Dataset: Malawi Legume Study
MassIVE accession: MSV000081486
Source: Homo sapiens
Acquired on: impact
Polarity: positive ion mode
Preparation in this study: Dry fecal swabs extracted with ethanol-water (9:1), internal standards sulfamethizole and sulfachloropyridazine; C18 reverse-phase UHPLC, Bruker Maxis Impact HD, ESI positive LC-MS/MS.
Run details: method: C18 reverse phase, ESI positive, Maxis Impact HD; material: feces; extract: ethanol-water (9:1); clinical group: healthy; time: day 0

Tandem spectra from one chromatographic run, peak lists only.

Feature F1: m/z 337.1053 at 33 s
Mass | Relative
:--- | :---
82.065 | 59
99.043 | 69
112.021 | 64
116.070 | 56
116.966 | 74
118.086 | 102
124.985 | 90
127.081 | 151
129.018 | 69
132.080 | 72
161.078 | 51
164.029 | 72
178.086 | 92
191.052 | 74
193.907 | 56
195.032 | 51
201.125 | 59
217.083 | 82
225.038 | 77
233.111 | 74
248.996 | 66
251.896 | 54
252.116 | 110
267.130 | 64
269.001 | 64
275.097 | 51
291.145 | 79
303.044 | 64
304.122 | 72
309.084 | 61
312.674 | 74
318.133 | 61
322.062 | 61
335.057 | 69
335.202 | 135
337.104 | 1000

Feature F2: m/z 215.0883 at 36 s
Mass | Relative
:--- | :---
85.101 | 46
88.023 | 51
97.104 | 54
116.073 | 69
125.072 | 92
162.011 | 59
168.013 | 64
168.977 | 100
171.065 | 46
174.988 | 62
175.118 | 72
181.036 | 46
190.969 | 64
191.028 | 51
198.133 | 64
204.219 | 90
211.009 | 62
215.088 | 1000

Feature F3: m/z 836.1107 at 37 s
Mass | Relative
:--- | :---
123.056 | 70
135.001 | 60
182.027 | 48
203.054 | 58
214.993 | 84
215.089 | 1000
216.073 | 50
264.934 | 48
340.394 | 60
401.154 | 60
430.683 | 50
466.153 | 74
471.250 | 58
486.492 | 50
486.863 | 84
489.925 | 65
504.542 | 55
534.925 | 48
540.029 | 50
551.098 | 48
571.347 | 67
585.888 | 65
622.019 | 62
625.575 | 77
644.012 | 559
645.013 | 209
655.099 | 62
658.558 | 53
660.811 | 74
711.956 | 53
714.729 | 72
737.528 | 77
743.092 | 50
745.053 | 53
754.958 | 53
823.073 | 65

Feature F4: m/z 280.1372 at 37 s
Mass | Relative
:--- | :---
84.043 | 166
104.056 | 220
105.057 | 129
112.050 | 95
116.071 | 963
117.068 | 102
119.047 | 54
127.115 | 95
133.036 | 268
135.061 | 64
135.863 | 75
136.073 | 1000
137.076 | 217
149.015 | 78
149.069 | 85
150.007 | 85
150.057 | 512
151.903 | 95
153.047 | 81
161.134 | 71
167.085 | 68
175.068 | 58
193.017 | 92
196.982 | 61
199.056 | 85
213.032 | 108
216.094 | 132
219.016 | 108
226.946 | 85
236.046 | 71
241.957 | 68
246.222 | 64
262.109 | 92
263.098 | 95
268.984 | 64

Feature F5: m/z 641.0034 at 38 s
Mass | Relative
:--- | :---
168.066 | 284
186.123 | 247
233.988 | 210
243.943 | 222
245.004 | 235
256.094 | 296
279.002 | 407
300.918 | 235
308.143 | 494
319.804 | 358
353.954 | 358
356.055 | 235
357.071 | 259
367.017 | 259
376.947 | 309
399.938 | 272
434.954 | 358
437.112 | 247
445.068 | 259
455.109 | 420
459.281 | 444
461.040 | 210
466.779 | 222
477.017 | 247
504.905 | 247
512.986 | 235
583.398 | 284
602.023 | 1000
622.026 | 235
637.981 | 235
639.240 | 222

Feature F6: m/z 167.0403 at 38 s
Mass | Relative
:--- | :---
80.943 | 38
84.936 | 36
84.960 | 369
85.040 | 28
98.061 | 38
102.968 | 39
107.049 | 28
120.007 | 33
120.081 | 1000
120.125 | 27
120.979 | 47
121.087 | 182
124.087 | 36
125.092 | 38
125.988 | 63
143.998 | 97
146.997 | 31
149.068 | 46
162.004 | 61

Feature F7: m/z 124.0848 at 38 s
Mass | Relative
:--- | :---
84.960 | 190
95.089 | 101
101.069 | 83
124.087 | 1000

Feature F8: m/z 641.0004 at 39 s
Mass | Relative
:--- | :---
165.005 | 103
168.976 | 88
190.980 | 117
219.160 | 110
240.066 | 88
251.097 | 95
264.899 | 92
265.023 | 88
290.117 | 103
309.129 | 84
314.907 | 81
334.107 | 73
351.994 | 106
352.827 | 88
352.946 | 106
377.088 | 114
404.132 | 77
428.952 | 81
435.001 | 84
443.063 | 106
456.102 | 88
474.185 | 81
477.986 | 106
480.954 | 128
496.525 | 106
506.933 | 77
518.005 | 99
530.416 | 117
534.004 | 103
536.468 | 106
568.518 | 99
592.087 | 84
602.015 | 304
619.921 | 92
630.998 | 106
641.002 | 1000

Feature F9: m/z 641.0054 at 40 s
Mass | Relative
:--- | :---
149.060 | 199
186.987 | 178
218.992 | 219
228.998 | 185
236.056 | 192
242.997 | 171
245.007 | 151
252.084 | 233
257.943 | 199
265.120 | 164
266.928 | 192
287.959 | 158
301.081 | 158
333.119 | 219
342.094 | 151
366.827 | 192
374.946 | 171
429.518 | 192
431.954 | 192
462.739 | 240
482.006 | 192
482.960 | 267
496.055 | 164
505.713 | 171
524.274 | 151
532.610 | 158
538.016 | 219
539.983 | 205
542.476 | 185
594.198 | 151
597.316 | 158
597.961 | 171
602.014 | 411
602.956 | 199
603.032 | 247
641.005 | 1000

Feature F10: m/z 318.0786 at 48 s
Mass | Relative
:--- | :---
102.054 | 93
105.033 | 79
143.073 | 138
144.009 | 103
149.057 | 300
150.061 | 166
152.015 | 162
154.027 | 79
156.009 | 97
165.993 | 103
170.032 | 193
172.038 | 159
186.023 | 100
188.063 | 79
197.057 | 100
212.003 | 93
218.015 | 210
234.011 | 83
236.028 | 114
254.040 | 396
255.992 | 79
263.901 | 86
271.005 | 124
271.979 | 97
272.044 | 1000
273.049 | 141
279.053 | 103
290.058 | 679
291.055 | 152
293.020 | 155
295.065 | 831
297.064 | 100
301.055 | 93
311.032 | 234
313.079 | 221
318.081 | 266

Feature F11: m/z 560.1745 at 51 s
Mass | Relative
:--- | :---
122.094 | 618
158.983 | 45
170.974 | 43
181.117 | 54
191.995 | 50
197.094 | 66
200.170 | 41
200.933 | 56
202.050 | 1000
203.050 | 66
206.997 | 50
220.061 | 486
225.934 | 56
230.113 | 56
254.963 | 43
271.935 | 58
284.911 | 52
289.079 | 50
297.047 | 43
300.072 | 48
301.147 | 99
333.919 | 128
346.073 | 171
359.136 | 41
381.111 | 353
382.117 | 89
384.081 | 56
388.062 | 47
400.112 | 43
417.024 | 50
468.346 | 50
469.540 | 60
473.222 | 74
501.162 | 43
504.136 | 45
558.285 | 54

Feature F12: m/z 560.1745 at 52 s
Mass | Relative
:--- | :---
83.086 | 92
122.093 | 378
137.984 | 59
140.090 | 63
161.095 | 47
197.096 | 65
199.090 | 65
201.046 | 53
202.011 | 90
202.051 | 1000
203.054 | 110
204.047 | 45
204.066 | 45
204.093 | 61
207.016 | 47
214.850 | 71
220.064 | 184
221.068 | 116
222.024 | 45
222.066 | 76
254.953 | 57
272.050 | 127
301.152 | 47
302.166 | 82
312.067 | 61
313.123 | 47
322.849 | 49
332.157 | 47
380.097 | 96
381.113 | 308
382.092 | 90
396.121 | 59
398.115 | 55
402.130 | 53
419.085 | 63
540.023 | 51

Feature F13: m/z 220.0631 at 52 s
Mass | Relative
:--- | :---
83.084 | 1000
84.959 | 87
94.063 | 74
117.928 | 53
122.094 | 84
130.051 | 64
136.926 | 67
139.001 | 144
157.050 | 90
176.047 | 77
199.001 | 70
201.133 | 67
202.044 | 74
202.114 | 110
203.105 | 64
209.064 | 90
209.987 | 157
213.990 | 67
216.073 | 67
216.980 | 77

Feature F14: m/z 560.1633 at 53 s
Mass | Relative
:--- | :---
83.084 | 66
122.094 | 350
140.099 | 56
158.990 | 51
187.108 | 75
195.049 | 49
197.007 | 54
197.093 | 92
202.052 | 1000
202.221 | 54
203.049 | 158
205.045 | 71
218.943 | 51
220.059 | 341
220.814 | 88
231.135 | 51
235.959 | 61
243.079 | 56
259.068 | 56
284.012 | 51
286.097 | 56
292.063 | 73
351.017 | 58
362.879 | 63
372.097 | 61
381.106 | 146
381.255 | 51
387.105 | 49
392.078 | 61
398.079 | 68
400.081 | 136
477.028 | 54
477.952 | 54
494.102 | 58
508.024 | 54
551.036 | 73

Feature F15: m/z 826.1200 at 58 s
Mass | Relative
:--- | :---
132.078 | 39
146.061 | 89
147.061 | 27
188.070 | 344
189.076 | 50
203.056 | 76
205.042 | 35
205.095 | 335
206.975 | 42
227.931 | 35
243.944 | 63
245.936 | 49
247.976 | 31
266.985 | 32
267.944 | 37
274.930 | 44
288.939 | 45
393.970 | 34
420.263 | 44
423.033 | 31
475.996 | 57
477.996 | 77
540.002 | 35
590.576 | 30
621.951 | 67
622.030 | 1000
622.261 | 42
623.024 | 80
642.080 | 28
644.006 | 244
645.026 | 33
659.792 | 37
686.037 | 35
705.960 | 34
741.735 | 31
747.080 | 37

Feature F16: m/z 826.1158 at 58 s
Mass | Relative
:--- | :---
146.058 | 57
160.081 | 22
170.064 | 24
188.068 | 156
189.074 | 51
203.055 | 73
204.094 | 21
205.074 | 56
205.098 | 204
206.104 | 47
227.857 | 21
253.111 | 45
269.938 | 23
274.930 | 20
285.954 | 20
312.020 | 21
354.969 | 22
415.964 | 26
434.827 | 23
468.871 | 29
475.990 | 25
477.991 | 43
506.164 | 26
540.019 | 54
540.999 | 27
558.010 | 22
559.013 | 21
582.513 | 29
621.834 | 29
621.971 | 64
622.029 | 1000
622.980 | 20
623.032 | 139
624.043 | 29
641.096 | 26
644.008 | 144

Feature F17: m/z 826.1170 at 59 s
Mass | Relative
:--- | :---
118.066 | 26
188.068 | 151
203.054 | 71
204.055 | 22
205.050 | 21
205.096 | 189
206.101 | 21
265.155 | 20
290.002 | 27
335.012 | 31
349.967 | 20
351.955 | 24
393.964 | 37
413.980 | 24
441.278 | 25
475.988 | 23
477.991 | 41
540.035 | 24
558.034 | 21
571.993 | 25
622.030 | 1000
623.031 | 117
624.015 | 20
643.948 | 45
644.016 | 225
645.030 | 24
646.144 | 22

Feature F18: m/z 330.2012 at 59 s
Mass | Relative
:--- | :---
86.092 | 47
116.071 | 38
123.024 | 38
123.063 | 49
136.062 | 88
149.059 | 1000
158.082 | 40
160.030 | 45
183.146 | 45
186.120 | 58
211.144 | 31
217.118 | 387
218.121 | 79
242.098 | 43
251.142 | 36
253.986 | 34
258.976 | 43
267.083 | 38
275.096 | 56
287.050 | 49
307.026 | 52
311.281 | 31
312.188 | 117
330.205 | 171

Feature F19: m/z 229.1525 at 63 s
Mass | Relative
:--- | :---
86.096 | 497
108.911 | 91
116.069 | 1000
117.075 | 114
125.019 | 52
135.944 | 54
139.078 | 62
159.013 | 41
179.005 | 54
181.926 | 80
183.115 | 114
187.942 | 60
205.002 | 73
212.022 | 41
216.011 | 47
219.011 | 111
229.155 | 741

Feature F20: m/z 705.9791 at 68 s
Mass | Relative
:--- | :---
86.909 | 46
165.938 | 44
225.932 | 55
232.999 | 67
234.970 | 58
240.938 | 51
242.941 | 58
305.047 | 51
342.967 | 79
353.195 | 65
360.900 | 67
366.961 | 46
367.438 | 72
374.096 | 62
379.047 | 46
436.993 | 65
448.408 | 69
455.908 | 51
470.994 | 46
485.141 | 48
488.904 | 46
527.910 | 51
562.136 | 51
602.018 | 213
604.040 | 60
622.035 | 79
640.997 | 55
644.012 | 1000
644.939 | 51
645.008 | 219
645.827 | 51
649.998 | 46
685.920 | 58
685.963 | 60
703.974 | 53
705.985 | 381

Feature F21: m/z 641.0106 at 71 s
Mass | Relative
:--- | :---
126.020 | 194
149.057 | 291
210.057 | 359
229.993 | 204
230.921 | 194
241.008 | 272
265.112 | 204
287.949 | 281
307.961 | 233
309.947 | 427
320.064 | 281
326.954 | 281
351.958 | 233
353.927 | 214
373.958 | 437
391.217 | 204
406.905 | 408
421.043 | 194
435.957 | 223
455.997 | 252
461.071 | 184
461.880 | 281
464.105 | 194
467.840 | 223
517.980 | 262
521.970 | 214
528.544 | 204
548.955 | 204
559.910 | 311
567.210 | 281
579.965 | 194
580.846 | 214
593.443 | 233
602.021 | 369
603.005 | 281
641.014 | 1000

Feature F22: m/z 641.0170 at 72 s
Mass | Relative
:--- | :---
145.052 | 363
159.109 | 319
210.923 | 253
216.979 | 264
247.935 | 495
250.911 | 231
265.946 | 253
288.828 | 275
301.005 | 242
314.926 | 572
336.000 | 286
349.991 | 275
350.017 | 462
351.908 | 275
352.937 | 220
371.979 | 242
387.908 | 220
416.972 | 308
424.905 | 220
435.971 | 231
481.991 | 330
523.006 | 264
548.113 | 407
548.755 | 352
553.766 | 297
562.005 | 440
568.208 | 231
582.017 | 528
582.055 | 330
586.742 | 308
602.021 | 1000
602.926 | 253
602.977 | 308
603.033 | 561
604.031 | 253
619.970 | 418

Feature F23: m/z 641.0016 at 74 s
Mass | Relative
:--- | :---
126.054 | 92
170.969 | 89
215.936 | 92
227.991 | 116
256.814 | 89
283.001 | 82
288.929 | 75
296.329 | 82
312.871 | 106
332.973 | 96
368.975 | 78
392.903 | 82
437.916 | 75
453.935 | 82
466.065 | 82
540.000 | 157
542.020 | 184
556.277 | 78
585.230 | 113
595.251 | 96
595.617 | 96
597.971 | 78
601.959 | 136
602.021 | 427
603.026 | 287
606.147 | 106
615.245 | 75
618.969 | 106
622.028 | 119
637.980 | 99
639.246 | 85
641.003 | 1000

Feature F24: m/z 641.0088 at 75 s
Mass | Relative
:--- | :---
210.917 | 134
230.230 | 150
244.102 | 181
244.924 | 189
252.935 | 150
271.934 | 165
282.994 | 165
307.003 | 165
337.087 | 165
349.961 | 213
352.204 | 134
384.139 | 157
389.023 | 205
405.834 | 134
413.021 | 276
417.963 | 189
455.991 | 134
539.900 | 134
571.981 | 165
577.943 | 142
577.984 | 252
579.862 | 150
582.026 | 165
582.814 | 173
591.808 | 244
594.854 | 197
597.956 | 142
602.022 | 693
603.039 | 244
615.986 | 197
637.797 | 157
641.004 | 1000

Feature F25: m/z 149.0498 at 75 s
Mass | Relative
:--- | :---
105.034 | 1000
120.026 | 277
130.084 | 330

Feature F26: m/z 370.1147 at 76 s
Mass | Relative
:--- | :---
91.037 | 120
110.071 | 107
121.104 | 120
136.994 | 103
153.168 | 157
162.054 | 1000
167.106 | 120
171.067 | 112
192.031 | 116
203.177 | 116
208.031 | 116
208.060 | 426
229.925 | 124
261.172 | 107
276.171 | 136
287.951 | 132
304.006 | 112
307.106 | 157
309.003 | 99
320.871 | 149
335.956 | 99
347.044 | 136
348.000 | 174
348.089 | 120
348.432 | 227
348.716 | 145
349.005 | 302
353.707 | 120
358.007 | 141
359.009 | 116
359.033 | 128
360.016 | 141
363.232 | 103

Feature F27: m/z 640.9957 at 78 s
Mass | Relative
:--- | :---
135.000 | 97
203.053 | 130
226.980 | 97
238.106 | 120
280.027 | 125
283.035 | 88
288.122 | 83
289.071 | 134
289.948 | 83
290.927 | 88
302.962 | 120
331.942 | 79
349.008 | 111
358.940 | 97
359.246 | 107
403.966 | 88
424.951 | 120
454.012 | 162
457.935 | 79
460.974 | 83
493.924 | 134
501.998 | 194
522.007 | 83
560.233 | 102
561.951 | 116
583.813 | 93
596.064 | 83
597.978 | 130
599.730 | 125
599.948 | 97
602.028 | 713
603.026 | 194
617.979 | 97
622.027 | 162
637.999 | 88
640.997 | 1000

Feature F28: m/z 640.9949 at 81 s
Mass | Relative
:--- | :---
126.053 | 263
186.012 | 195
206.975 | 165
216.004 | 180
222.961 | 173
268.928 | 150
290.926 | 271
294.126 | 173
300.005 | 158
304.889 | 165
320.882 | 165
331.083 | 158
332.794 | 173
339.102 | 150
370.002 | 150
377.073 | 165
377.901 | 188
404.928 | 240
413.275 | 165
451.012 | 143
455.796 | 173
455.960 | 173
456.012 | 173
500.857 | 173
500.950 | 316
504.115 | 173
511.544 | 203
515.842 | 158
518.010 | 210
562.023 | 150
582.011 | 308
593.526 | 218
594.348 | 150
597.646 | 210
602.017 | 1000
624.206 | 165

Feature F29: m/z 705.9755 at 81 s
Mass | Relative
:--- | :---
80.946 | 60
169.009 | 45
183.110 | 43
261.055 | 45
269.978 | 45
270.025 | 47
276.139 | 45
276.982 | 62
287.939 | 43
290.044 | 43
326.913 | 75
327.016 | 52
329.967 | 54
340.891 | 67
357.243 | 54
365.892 | 47
413.980 | 47
435.191 | 58
440.946 | 54
448.762 | 60
494.854 | 45
497.024 | 45
517.972 | 52
534.182 | 56
542.904 | 45
555.118 | 52
602.025 | 114
616.525 | 56
618.443 | 73
630.629 | 58
636.267 | 52
641.013 | 54
644.010 | 1000
677.492 | 49
685.962 | 65
704.302 | 52

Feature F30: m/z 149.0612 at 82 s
Mass | Relative
:--- | :---
78.042 | 41
99.001 | 47
105.033 | 193
116.008 | 33
119.019 | 76
122.019 | 33
123.077 | 33
127.003 | 66
128.015 | 49
149.060 | 1000

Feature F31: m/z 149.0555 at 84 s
Mass | Relative
:--- | :---
84.958 | 507
104.007 | 275
105.034 | 1000
119.020 | 464
121.031 | 333
122.841 | 232
130.044 | 391
132.004 | 406

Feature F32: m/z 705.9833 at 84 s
Mass | Relative
:--- | :---
84.906 | 45
88.113 | 54
149.012 | 43
267.132 | 56
269.946 | 36
336.948 | 54
344.830 | 38
349.934 | 61
373.903 | 52
373.973 | 56
376.965 | 47
378.923 | 47
393.958 | 45
395.971 | 38
402.934 | 43
447.069 | 52
492.019 | 76
495.942 | 61
497.985 | 47
510.087 | 76
525.008 | 81
566.874 | 65
570.679 | 40
579.018 | 52
582.016 | 119
602.026 | 211
616.072 | 38
644.007 | 1000
645.014 | 166
655.519 | 54
667.018 | 38
683.980 | 52
685.972 | 38
701.326 | 38
703.212 | 43
705.985 | 504

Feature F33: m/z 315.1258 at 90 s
Mass | Relative
:--- | :---
105.032 | 200
106.038 | 48
118.069 | 50
124.077 | 44
136.071 | 29
142.166 | 48
149.059 | 1000
149.126 | 77
150.064 | 103
157.016 | 33
192.976 | 31
212.108 | 29
212.970 | 55
214.964 | 59
215.020 | 31
229.024 | 29
229.157 | 29
256.059 | 46
275.050 | 39
293.890 | 29
294.979 | 46
313.073 | 39
313.214 | 46

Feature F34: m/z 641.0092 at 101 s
Mass | Relative
:--- | :---
147.077 | 157
238.026 | 136
245.945 | 121
248.921 | 116
254.925 | 126
273.165 | 106
280.034 | 111
290.922 | 146
313.195 | 101
322.911 | 121
337.104 | 101
348.002 | 106
371.977 | 141
405.089 | 187
418.226 | 182
434.971 | 151
440.862 | 187
481.033 | 96
520.001 | 162
525.931 | 136
526.256 | 126
539.995 | 111
577.944 | 116
581.998 | 121
598.878 | 96
601.954 | 197
602.019 | 601
603.023 | 318
617.968 | 101
622.022 | 157
641.008 | 1000

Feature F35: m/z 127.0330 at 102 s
Mass | Relative
:--- | :---
84.959 | 1000
102.964 | 418
113.977 | 145

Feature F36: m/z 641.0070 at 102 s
Mass | Relative
:--- | :---
164.914 | 108
185.945 | 96
186.971 | 84
205.052 | 151
232.008 | 100
234.947 | 112
246.919 | 147
248.971 | 84
252.980 | 124
269.709 | 100
271.056 | 88
282.065 | 88
283.907 | 84
288.936 | 88
304.035 | 163
319.150 | 100
332.982 | 92
359.932 | 116
368.959 | 88
369.910 | 135
387.855 | 92
407.015 | 92
423.154 | 96
429.326 | 112
434.080 | 104
461.007 | 112
497.147 | 120
501.995 | 96
528.501 | 108
544.615 | 88
575.983 | 120
581.999 | 88
602.022 | 622
631.013 | 96
639.346 | 96
641.007 | 1000

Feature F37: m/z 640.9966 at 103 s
Mass | Relative
:--- | :---
122.057 | 52
220.081 | 80
229.967 | 66
246.922 | 59
254.918 | 52
297.983 | 61
304.080 | 66
350.963 | 52
381.892 | 54
413.988 | 54
430.210 | 132
434.191 | 64
437.989 | 54
438.521 | 82
455.969 | 73
466.415 | 49
507.101 | 49
513.165 | 56
520.008 | 80
521.085 | 56
530.461 | 59
540.012 | 80
557.753 | 52
562.013 | 85
565.973 | 61
580.001 | 61
582.024 | 127
583.012 | 68
602.028 | 252
603.044 | 54
618.847 | 49
622.033 | 59
639.202 | 80
639.282 | 52
639.343 | 104
641.005 | 1000

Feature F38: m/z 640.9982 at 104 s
Mass | Relative
:--- | :---
164.955 | 112
168.005 | 145
182.059 | 112
191.956 | 76
212.103 | 84
241.988 | 76
245.939 | 217
254.930 | 84
264.021 | 80
281.962 | 96
290.009 | 96
325.117 | 84
336.909 | 88
359.147 | 76
393.965 | 205
403.086 | 125
414.978 | 104
418.288 | 96
429.212 | 116
435.993 | 133
446.108 | 92
451.449 | 112
458.341 | 84
478.991 | 96
498.101 | 88
499.984 | 96
540.002 | 149
546.429 | 141
563.024 | 108
582.008 | 145
587.115 | 80
595.957 | 88
602.028 | 590
624.027 | 92
639.350 | 169
641.008 | 1000

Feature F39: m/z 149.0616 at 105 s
Mass | Relative
:--- | :---
88.957 | 124
105.033 | 241
106.966 | 61
122.022 | 101
126.997 | 63
128.021 | 50
130.006 | 63
130.080 | 56
132.002 | 61
133.002 | 45
133.099 | 82
135.044 | 188
149.059 | 1000

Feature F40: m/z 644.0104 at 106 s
Mass | Relative
:--- | :---
186.962 | 13
196.112 | 13
218.968 | 13
247.931 | 17
248.037 | 16
279.929 | 13
281.956 | 13
305.036 | 13
339.975 | 14
373.412 | 17
389.660 | 18
406.499 | 19
430.198 | 14
467.466 | 14
469.271 | 15
472.354 | 16
499.986 | 13
502.009 | 13
518.224 | 15
522.008 | 13
524.250 | 16
529.225 | 17
541.099 | 16
542.009 | 13
545.079 | 17
562.009 | 13
587.626 | 15
600.796 | 16
602.021 | 98
622.056 | 16
627.405 | 15
641.011 | 139
641.468 | 26
641.510 | 55
642.290 | 17
644.009 | 1000
